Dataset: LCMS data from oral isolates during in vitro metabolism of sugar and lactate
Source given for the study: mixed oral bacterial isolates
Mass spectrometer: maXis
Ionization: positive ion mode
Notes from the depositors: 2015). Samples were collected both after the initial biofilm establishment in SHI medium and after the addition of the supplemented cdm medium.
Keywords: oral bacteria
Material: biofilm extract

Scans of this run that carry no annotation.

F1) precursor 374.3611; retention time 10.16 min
(156.9705 102)|(184.0655 112)|(186.0934 148)|(216.0049 153)|(229.9229 153)|(230.9531 153)|(254.1116 112)|(269.2216 112)|(276.1129 117)|(276.9006 125)|(279.2287 97)|(288.1364 92)|(294.3382 112)|(304.8651 107)|(310.1524 107)|(314.2124 155)|(315.2271 120)|(323.0739 161)|(325.0730 166)|(326.3398 212)|(327.0424 148)|(327.3520 112)|(328.9599 99)|(353.0878 135)|(356.3449 122)|(357.3000 125)|(358.0075 127)|(374.3642 999)

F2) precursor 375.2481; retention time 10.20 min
(128.1070 44)|(213.9184 60)|(225.8698 55)|(230.9650 65)|(248.9225 45)|(260.9363 60)|(262.9914 62)|(268.9439 71)|(270.7057 59)|(276.8937 61)|(281.0722 57)|(282.1576 64)|(292.8750 50)|(294.3072 46)|(300.1194 56)|(303.0190 64)|(303.8927 67)|(313.2055 62)|(313.3252 50)|(326.3418 60)|(327.3410 54)|(340.9205 45)|(345.1595 53)|(350.1505 60)|(356.1419 61)|(359.0473 72)|(362.4342 73)|(375.2498 999)

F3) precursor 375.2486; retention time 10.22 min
(125.9336 65)|(151.0577 68)|(154.9844 63)|(156.0814 61)|(176.9848 49)|(191.9128 59)|(192.8872 41)|(206.9265 63)|(228.8888 58)|(231.9673 68)|(246.9764 43)|(254.8797 44)|(268.1710 47)|(288.0822 47)|(289.0593 62)|(289.0863 87)|(292.8954 45)|(296.9181 75)|(299.9160 59)|(306.8837 47)|(308.9897 44)|(316.1675 58)|(317.9678 71)|(325.0118 71)|(334.9535 42)|(350.8995 49)|(368.8581 53)|(375.2508 999)

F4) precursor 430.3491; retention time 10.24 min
(121.1073 94)|(180.9651 98)|(189.0286 92)|(203.0199 109)|(270.8860 94)|(317.2086 111)|(319.1572 79)|(325.3130 115)|(331.2194 87)|(339.3164 113)|(341.3034 999)|(341.4129 87)|(342.3026 327)|(343.3020 79)|(353.2257 94)|(358.1050 85)|(361.1999 90)|(361.2718 78)|(361.3058 78)|(368.1434 76)|(369.3037 102)|(380.9380 124)|(391.2106 79)|(395.4300 79)|(400.1654 78)|(407.1990 113)|(410.4303 79)|(412.3470 94)

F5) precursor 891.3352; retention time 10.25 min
(270.3164 310)|(271.3163 53)|(271.8236 38)|(272.3188 91)|(287.9604 46)|(288.9272 52)|(327.2291 53)|(354.8622 38)|(375.9861 45)|(467.9395 46)|(541.0082 50)|(558.0065 54)|(569.8516 50)|(577.8036 43)|(599.8438 40)|(620.7533 54)|(621.6561 45)|(622.0297 999)|(623.0368 116)|(624.0238 88)|(643.9942 59)|(647.2003 49)|(662.3659 48)|(778.2603 51)|(783.9838 52)|(821.3361 60)|(828.8782 44)|(840.0641 42)

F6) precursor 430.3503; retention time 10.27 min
(93.0714 63)|(129.0955 68)|(201.1865 80)|(212.2333 64)|(225.1523 78)|(254.9462 102)|(255.0638 71)|(267.2753 74)|(286.2843 73)|(306.9358 78)|(311.9491 67)|(324.2549 80)|(341.3040 999)|(342.3071 247)|(342.9702 67)|(343.3117 132)|(367.8303 68)|(367.9257 64)|(368.9495 63)|(389.1992 72)|(389.3705 74)|(391.1515 65)|(392.8537 84)|(412.3378 97)|(413.3451 119)|(420.2414 73)|(423.2003 67)|(430.3519 370)

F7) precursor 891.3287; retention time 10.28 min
(191.0809 68)|(268.0339 49)|(270.3136 351)|(271.3154 90)|(325.2197 65)|(327.2362 49)|(387.0334 57)|(422.3206 49)|(531.1564 60)|(540.0069 73)|(558.0174 66)|(575.1324 48)|(622.0258 999)|(622.1068 46)|(622.9269 56)|(623.0374 129)|(624.0433 57)|(626.7426 54)|(662.7443 53)|(688.9233 50)|(721.8727 53)|(729.3943 55)|(748.3987 63)|(754.8644 48)|(776.7118 53)|(779.0265 57)|(803.5635 66)|(888.1072 57)

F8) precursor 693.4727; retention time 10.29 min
(120.0802 153)|(133.0808 124)|(156.1386 129)|(184.0788 118)|(185.0765 166)|(219.0928 102)|(247.8842 109)|(270.9746 135)|(299.8197 142)|(325.2091 109)|(392.3059 160)|(407.1791 118)|(436.1415 107)|(443.8017 127)|(445.7912 124)|(498.8854 140)|(522.8462 109)|(537.0394 155)|(553.4762 100)|(556.7773 146)|(590.8411 124)|(598.7867 115)|(604.3318 102)|(616.2001 138)|(620.6693 149)|(639.9554 98)|(655.8466 102)|(693.4711 999)

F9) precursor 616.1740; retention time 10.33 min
(123.9891 59)|(173.1324 74)|(236.0345 55)|(259.1678 58)|(289.9429 54)|(313.2124 57)|(323.2595 62)|(327.2184 62)|(363.9702 55)|(403.3088 52)|(431.1888 67)|(439.0014 82)|(449.7329 58)|(455.9840 69)|(498.1336 112)|(541.1657 70)|(542.5184 68)|(545.9867 66)|(551.9834 55)|(555.1627 64)|(557.1614 757)|(558.1644 156)|(560.1635 73)|(574.8940 59)|(590.4588 86)|(614.1739 75)|(614.2146 53)|(616.1738 999)

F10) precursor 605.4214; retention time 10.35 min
(228.9971 79)|(229.0273 89)|(244.8696 69)|(244.9724 98)|(265.2457 83)|(302.1154 96)|(319.9296 104)|(322.8803 69)|(323.2667 76)|(327.2436 81)|(338.1187 89)|(356.3484 118)|(385.1877 69)|(385.3436 71)|(389.9049 98)|(441.1850 81)|(443.9106 76)|(444.9091 83)|(445.0435 84)|(459.7912 84)|(461.1536 69)|(493.8660 72)|(543.7800 89)|(548.6592 84)|(559.7443 94)|(566.8815 94)|(567.8249 67)|(605.4246 999)

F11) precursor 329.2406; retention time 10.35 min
(144.8917 54)|(145.1050 56)|(197.1338 57)|(212.1493 49)|(216.9622 75)|(223.0817 74)|(226.1569 54)|(231.0436 53)|(234.9228 58)|(248.0471 61)|(256.9746 66)|(257.0703 71)|(257.8687 119)|(258.0605 67)|(268.2657 70)|(270.3098 45)|(271.1809 62)|(271.2366 63)|(271.3252 65)|(271.9746 54)|(280.0620 66)|(286.3040 97)|(291.2118 57)|(310.0785 74)|(310.3120 131)|(325.9416 54)|(327.2273 999)|(329.2373 145)

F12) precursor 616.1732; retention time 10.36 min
(116.0536 57)|(135.0002 58)|(156.9404 63)|(160.9827 68)|(310.8851 55)|(327.8776 56)|(333.9561 54)|(366.9417 61)|(394.6508 68)|(466.8983 56)|(498.1533 66)|(499.1498 125)|(520.1011 60)|(525.6896 65)|(534.7679 58)|(538.5300 95)|(543.1450 56)|(548.5521 53)|(552.9565 61)|(555.1440 53)|(556.5471 54)|(557.1618 599)|(558.1665 209)|(560.1889 67)|(569.6000 56)|(572.1488 50)|(614.1750 69)|(616.1746 999)
